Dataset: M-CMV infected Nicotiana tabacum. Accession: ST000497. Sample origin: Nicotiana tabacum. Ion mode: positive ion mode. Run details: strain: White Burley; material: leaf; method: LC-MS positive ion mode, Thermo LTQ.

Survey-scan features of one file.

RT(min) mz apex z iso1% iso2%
0.57 496.7 2.6e4 - - -
0.57 540.8 2.6e4 - - -
0.57 474.3 2.5e4 - - -
0.57 689.1 2.5e4 - - -
0.57 676.7 2.4e4 - - -
0.57 513.8 2.4e4 - - -
0.57 161.0 2.2e4 - - -
0.57 418.7 2.2e4 - - -
0.57 991.5 2.2e4 - - -
0.57 686.8 2.0e4 - - -
0.57 790.9 2.0e4 - - -
0.57 819.7 2.0e4 - - -
0.57 390.9 1.9e4 - - -
0.57 763.4 1.9e4 - - -
0.57 732.2 1.9e4 - - -
0.57 282.4 1.8e4 - - -
0.57 921.8 1.8e4 - - -
0.57 668.6 1.8e4 - - -
0.57 860.5 1.7e4 - - -
0.57 533.8 1.7e4 - - -
0.57 836.8 1.7e4 - - -
0.57 905.4 1.6e4 - - -
0.57 547.7 1.6e4 - - -
0.57 935.7 1.5e4 - - -
0.57 481.1 1.5e4 - - -
0.57 633.1 1.4e4 - - -
0.57 931.8 1.3e4 - - -
0.57 657.3 1.3e4 - - -
0.57 916.2 1.3e4 - - -
0.57 713.3 1.3e4 - - -
0.57 866.8 1.2e4 - - -
0.57 439.6 1.2e4 - - -
0.57 438.5 1.1e4 - - -
0.57 858.8 9.8e3 - - -
0.57 589.0 5.5e4 1 33 -
0.57 346.5 5.1e4 - - -
0.57 221.9 5.1e4 - - -
0.57 279.3 4.6e4 - - -
0.57 696.0 3.8e4 - - -
0.57 378.4 3.6e4 - - -
0.57 460.1 3.5e4 - - -
0.57 462.3 3.0e4 - - -
0.57 827.4 3.0e4 - - -
0.57 662.2 3.0e4 - - -
0.57 531.1 2.8e4 - - -
0.57 429.0 2.8e4 - - -
0.57 705.0 2.7e4 - - -
0.57 260.9 2.6e4 - - -
0.57 796.1 2.6e4 - - -
0.57 862.3 2.4e4 1 51 -
0.57 446.1 2.4e4 - - -
0.57 533.1 2.3e4 - - -
0.57 605.9 2.1e4 - - -
0.57 517.0 1.9e4 - - -
0.57 874.9 1.9e4 - - -
0.57 697.9 1.9e4 - - -
0.57 509.9 1.8e4 - - -
0.57 803.5 1.7e4 - - -
0.57 425.9 1.7e4 - - -
0.57 762.9 1.7e4 - - -
0.57 926.7 1.6e4 - - -
0.57 821.4 1.5e4 - - -
0.57 754.3 1.5e4 - - -
0.57 288.7 1.5e4 - - -
0.57 903.3 1.5e4 1 76 -
0.57 585.2 1.5e4 - - -
0.57 978.1 1.5e4 - - -
0.57 646.7 1.5e4 - - -
0.57 724.1 1.4e4 - - -
0.57 721.2 1.4e4 - - -
0.57 950.3 1.4e4 - - -
0.57 762.1 1.3e4 - - -
0.57 892.7 1.3e4 - - -
0.57 944.2 1.3e4 - - -
0.57 377.0 1.3e4 - - -
0.57 401.1 1.3e4 - - -
0.57 654.1 1.3e4 - - -
0.57 239.8 1.3e4 - - -
0.57 538.2 1.2e4 - - -
0.57 780.9 1.2e4 - - -
0.57 434.4 1.1e4 - - -
0.57 758.2 1.1e4 - - -
0.57 324.2 1.0e4 - - -
0.57 655.8 9.9e3 - - -
0.57 884.2 9.3e3 - - -
0.58 264.8 4.9e4 - - -
0.58 591.0 3.3e4 - - -
0.58 515.2 2.6e4 - - -
0.58 661.0 2.3e4 - - -
0.58 528.9 2.3e4 - - -
0.58 575.4 2.1e4 - - -
0.58 557.0 2.0e4 - - -
0.58 430.3 1.8e4 - - -
0.58 576.9 1.6e4 - - -
0.58 871.1 1.3e4 - - -
0.58 685.5 1.3e4 - - -
0.58 895.7 1.3e4 - - -
0.58 828.9 1.3e4 - - -
0.58 649.6 1.2e4 - - -
0.58 643.0 1.2e4 - - -
0.58 848.9 1.1e4 - - -
0.58 869.5 9.5e3 - - -
0.59 731.0 2.2e4 - - -
0.59 201.1 2.1e4 - - -
0.59 930.0 1.9e4 - - -
0.59 412.6 1.9e4 - - -
0.59 302.3 1.7e4 - - -
0.59 834.0 1.7e4 - - -
0.59 680.8 1.6e4 - - -
0.59 255.0 1.4e4 - - -
0.59 747.1 1.4e4 - - -
0.59 652.0 1.4e4 - - -
0.59 318.1 1.3e4 - - -
0.59 867.8 1.2e4 - - -
0.59 942.1 1.2e4 1 63 -
0.59 241.0 1.1e4 - - -
0.59 286.1 9.6e3 - - -
0.59 568.4 8.9e3 - - -
0.60 583.0 1.4e4 - - -
0.60 676.9 1.1e4 - - -
0.60 650.6 9.4e3 - - -
0.60 204.9 3.9e4 - - -
0.60 239.0 2.2e4 - - -
0.60 564.9 1.8e4 - - -
0.60 552.9 1.7e4 - - -
0.61 550.8 4.4e4 - - -
0.61 323.1 4.3e4 - - -
0.61 298.8 3.8e4 - - -
0.61 300.7 3.2e4 - - -
0.61 518.8 3.1e4 - - -
0.61 466.9 2.8e4 - - -
0.61 664.7 2.2e4 - - -
0.61 666.8 2.0e4 - - -
0.61 648.6 1.8e4 - - -
0.61 818.8 1.8e4 - - -
0.61 171.8 1.4e4 - - -
0.61 733.3 1.2e4 - - -
0.61 720.7 1.2e4 - - -
0.61 740.8 9.8e3 - - -
0.61 909.9 8.9e3 - - -
0.62 488.8 5.5e4 - - -
0.62 504.6 5.1e4 - - -
0.62 317.2 4.7e4 - - -
0.62 656.7 3.3e4 - - -
0.62 491.0 2.6e4 - - -
0.62 756.8 2.5e4 - - -
0.62 506.7 2.4e4 - - -
0.62 422.8 2.1e4 - - -
0.62 339.0 2.1e4 - - -
0.62 824.7 1.5e4 - - -
0.62 580.5 1.2e4 - - -
0.62 929.3 9.8e3 - - -
0.62 771.7 9.5e3 - - -
0.63 112.0 4.8e4 - - -
0.63 880.7 4.3e4 - - -
0.63 802.6 2.4e4 - - -
0.63 672.7 2.3e4 1 39 -
0.63 840.5 1.9e4 1 45 -
0.63 742.7 1.8e4 - - -
0.63 922.3 1.8e4 - - -
0.63 383.0 1.7e4 - - -
0.63 824.1 1.6e4 - - -
0.63 653.8 9.4e3 - - -
0.63 630.8 4.8e4 - - -
0.63 526.8 4.6e4 - - -
0.63 626.2 4.5e4 - - -
0.63 714.7 4.5e4 - - -
0.63 297.0 4.4e4 - - -
0.63 632.8 4.1e4 - - -
0.63 795.9 3.9e4 - - -
0.63 510.8 3.9e4 - - -
0.63 213.0 3.8e4 - - -
0.63 275.0 3.7e4 - - -
0.63 800.6 3.5e4 - - -
0.63 442.8 3.5e4 - - -
0.63 798.6 3.3e4 - - -
0.63 754.6 3.1e4 - - -
0.63 879.7 2.9e4 - - -
0.63 191.0 2.8e4 - - -
0.63 628.0 2.8e4 - - -
0.63 882.5 2.6e4 - - -
0.63 343.0 2.6e4 - - -
0.63 753.6 2.4e4 - - -
0.63 886.6 2.3e4 - - -
0.63 594.7 2.2e4 - - -
0.63 634.8 2.1e4 - - -
0.63 924.5 2.0e4 1 58 -
0.63 670.2 1.9e4 - - -
0.63 668.5 1.9e4 - - -
0.63 963.7 1.8e4 1 75 -
0.63 948.5 1.7e4 1 53 -
0.63 966.5 1.5e4 - - -
0.63 804.5 1.4e4 - - -
0.63 846.6 1.4e4 - - -
0.63 837.2 1.4e4 - - -
0.63 694.9 1.2e4 - - -
0.63 920.8 1.1e4 - - -
0.63 820.9 1.1e4 - - -
0.63 636.7 1.1e4 1 66 -
0.63 109.0 9.6e3 - - -
0.63 953.8 9.1e3 - - -
0.64 796.5 5.3e4 - - -
0.64 616.7 5.1e4 - - -
0.64 784.6 4.9e4 1 32 -
0.64 460.0 3.4e4 - - -
0.64 358.9 3.4e4 - - -
0.64 870.6 3.2e4 - - -
0.64 837.8 2.7e4 - - -
0.64 878.0 2.6e4 - - -
0.64 958.2 2.5e4 - - -
0.64 778.6 2.5e4 - - -
0.64 716.0 2.2e4 - - -
0.64 512.8 2.2e4 - - -
0.64 780.5 2.1e4 - - -
0.64 922.7 2.1e4 - - -
0.64 869.9 1.9e4 - - -
0.64 259.0 1.9e4 - - -
0.64 960.5 1.9e4 - - -
0.64 942.5 1.9e4 - - -
0.64 705.8 1.8e4 - - -
0.64 970.7 1.7e4 - - -
0.64 587.7 1.6e4 - - -
0.64 791.4 1.5e4 - - -
0.64 991.8 1.5e4 - - -
0.64 586.8 1.5e4 - - -
0.64 968.4 1.4e4 1 93 -
0.64 978.8 1.4e4 - - -
0.64 959.6 1.4e4 - - -
0.64 920.3 1.4e4 - - -
0.64 746.7 1.4e4 - - -
0.64 990.8 1.3e4 - - -
0.64 911.8 1.3e4 - - -
0.64 868.9 1.3e4 - - -
0.64 830.8 1.3e4 - - -
0.64 744.5 1.2e4 - - -
0.64 940.5 1.2e4 - - -
0.64 668.9 1.2e4 - - -
0.64 996.8 1.2e4 - - -
0.64 469.0 1.1e4 - - -
0.64 916.7 1.0e4 - - -
0.65 524.5 5.0e4 - - -
0.65 620.9 4.5e4 1 44 -
0.65 189.1 4.2e4 - - -
0.65 536.8 4.1e4 - - -
0.65 452.9 4.0e4 - - -
0.65 368.9 3.5e4 - - -
0.65 696.8 3.0e4 - - -
0.65 522.8 3.0e4 - - -
0.65 682.6 3.0e4 - - -
0.65 600.9 2.8e4 - - -
0.65 985.7 2.6e4 - - -
0.65 774.6 2.6e4 1 62 -
0.65 788.7 2.5e4 1 42 -
0.65 285.1 2.5e4 - - -
0.65 177.2 2.5e4 - - -
0.65 776.6 2.4e4 1 43 -
0.65 144.0 2.4e4 - - -
0.65 385.1 2.2e4 - - -
0.65 860.1 2.1e4 - - -
0.65 945.9 2.1e4 - - -
0.65 701.7 2.1e4 - - -
0.65 584.8 2.1e4 1 51 -
0.65 764.7 2.0e4 - - -
0.65 956.6 2.0e4 - - -
0.65 792.7 1.9e4 1 73 -
0.65 842.5 1.9e4 - - -
0.65 620.1 1.9e4 - - -
0.65 692.1 1.8e4 - - -
0.65 750.8 1.8e4 - - -
0.65 624.9 1.8e4 - - -
0.65 736.7 1.8e4 - - -
0.65 854.7 1.8e4 - - -
0.65 783.9 1.7e4 - - -
0.65 418.3 1.7e4 - - -
0.65 640.8 1.7e4 - - -
0.65 766.7 1.6e4 - - -
0.65 900.4 1.6e4 - - -
0.65 646.8 1.6e4 - - -
0.65 760.2 1.6e4 - - -
0.65 817.9 1.6e4 - - -
0.65 567.6 1.5e4 - - -
0.65 825.7 1.5e4 - - -
0.65 455.0 1.5e4 - - -
0.65 844.8 1.5e4 - - -
0.65 581.8 1.5e4 - - -
0.65 987.5 1.5e4 - - -
0.65 428.3 1.5e4 - - -
0.65 998.6 1.4e4 - - -
0.65 857.9 1.4e4 - - -
0.65 688.8 1.4e4 - - -
0.65 647.9 1.4e4 - - -
0.65 955.7 1.4e4 - - -
0.65 852.9 1.3e4 1 84 -
0.65 301.2 1.3e4 - - -
0.65 670.8 1.2e4 - - -
0.65 530.9 1.2e4 - - -
0.65 745.7 1.1e4 - - -
0.65 822.6 1.1e4 - - -
0.65 813.8 1.1e4 - - -
0.65 811.7 1.0e4 - - -
0.65 729.7 9.5e3 - - -
0.65 763.9 9.0e3 - - -
0.65 264.5 5.2e4 - - -
0.65 380.1 4.9e4 1 39 -
0.65 433.0 3.4e4 - - -
0.65 194.2 3.2e4 - - -
0.65 222.1 2.3e4 - - -
0.65 549.8 2.0e4 - - -
0.65 401.3 1.4e4 - - -
0.65 286.0 1.2e4 - - -
0.65 655.9 9.4e3 - - -
0.66 305.2 2.5e4 - - -
0.66 330.9 2.3e4 - - -
0.66 321.0 4.0e4 - - -
0.67 320.1 1.2e4 - - -
0.68 152.1 4.4e4 - - -
0.68 338.3 3.3e4 - - -
0.68 355.4 1.2e4 - - -
0.68 334.8 4.7e4 - - -
0.68 295.0 2.1e4 - - -
0.68 300.0 1.8e4 1 19 -
0.68 306.1 1.5e4 - - -
0.68 490.1 1.2e4 1 23 -
0.69 84.0 5.4e4 - - -
0.69 332.2 2.5e4 1 33 -
0.69 350.1 1.7e4 1 16 -
0.70 181.1 4.6e4 - - -
0.70 89.1 2.8e4 - - -
0.70 141.1 1.9e4 - - -
0.70 194.4 1.8e4 - - -
0.70 248.2 1.5e4 - - -
0.70 349.4 1.2e4 - - -
0.70 258.3 1.0e4 - - -
0.70 324.0 1.0e4 - - -
0.70 367.3 9.8e3 - - -
0.70 214.1 8.8e3 - - -
0.70 85.0 2.9e4 - - -
0.70 325.1 2.6e4 - - -
0.70 360.2 2.5e4 - - -
0.70 334.2 1.8e4 - - -
0.70 220.1 1.7e4 - - -
0.70 97.0 1.4e4 - - -
0.70 252.2 1.4e4 - - -
0.70 302.2 9.8e3 - - -
0.70 261.1 9.7e3 - - -
0.70 108.1 9.0e3 - - -
0.71 159.1 3.6e4 - - -
0.71 195.1 3.3e4 - - -
0.71 192.2 2.9e4 - - -
0.71 249.1 1.9e4 - - -
0.72 167.1 3.8e4 - - -
0.72 101.0 2.8e4 - - -
0.72 222.1 2.3e4 - - -
0.72 246.3 1.7e4 - - -
0.72 298.1 1.3e4 - - -
0.72 129.0 4.8e4 - - -
0.72 146.1 2.0e4 - - -
0.72 358.3 1.5e4 - - -
0.72 165.1 1.3e4 - - -
0.72 256.1 1.3e4 - - -
0.72 247.2 9.7e3 - - -
0.73 203.1 3.5e4 - - -
0.73 125.0 1.2e4 - - -
0.74 111.0 1.9e4 - - -
0.74 110.1 1.5e4 - - -
0.74 295.4 1.4e4 - - -
0.74 394.3 9.6e3 - - -
0.75 296.1 4.7e4 1 18 -
0.75 234.1 2.2e4 - - -
0.75 532.2 1.5e4 1 33 -
0.75 492.2 1.1e4 1 31 -
0.75 235.2 1.1e4 - - -
0.75 337.2 8.9e3 - - -
0.76 278.4 3.3e4 - - -
0.76 370.3 3.3e4 1 36 -
0.76 255.1 2.4e4 - - -
0.76 251.1 2.2e4 - - -
0.76 850.0 1.0e4 1 20 -
0.76 308.1 2.5e4 - - -
0.76 161.1 2.5e4 - - -
0.76 269.1 1.9e4 - - -
0.76 369.5 1.8e4 - - -
0.77 416.5 1.1e4 - - -
0.78 372.2 1.4e4 - - -
0.79 288.2 1.9e4 - - -
0.80 104.0 5.5e4 - - -
0.80 225.0 4.3e4 - - -
0.80 274.2 2.8e4 1 26 -
0.80 224.2 1.6e4 - - -
0.80 401.2 9.8e3 - - -
0.80 215.2 9.7e3 - - -
0.80 401.8 9.0e3 - - -
0.80 316.2 8.8e3 - - -
0.82 183.2 1.3e4 - - -
0.82 517.1 1.3e4 1 32 -
0.82 127.0 4.1e4 - - -
0.82 342.3 2.5e4 - - -
0.82 517.0 2.4e4 1 17 -
0.82 365.2 1.7e4 1 23 20
0.82 97.0 1.7e4 - - -
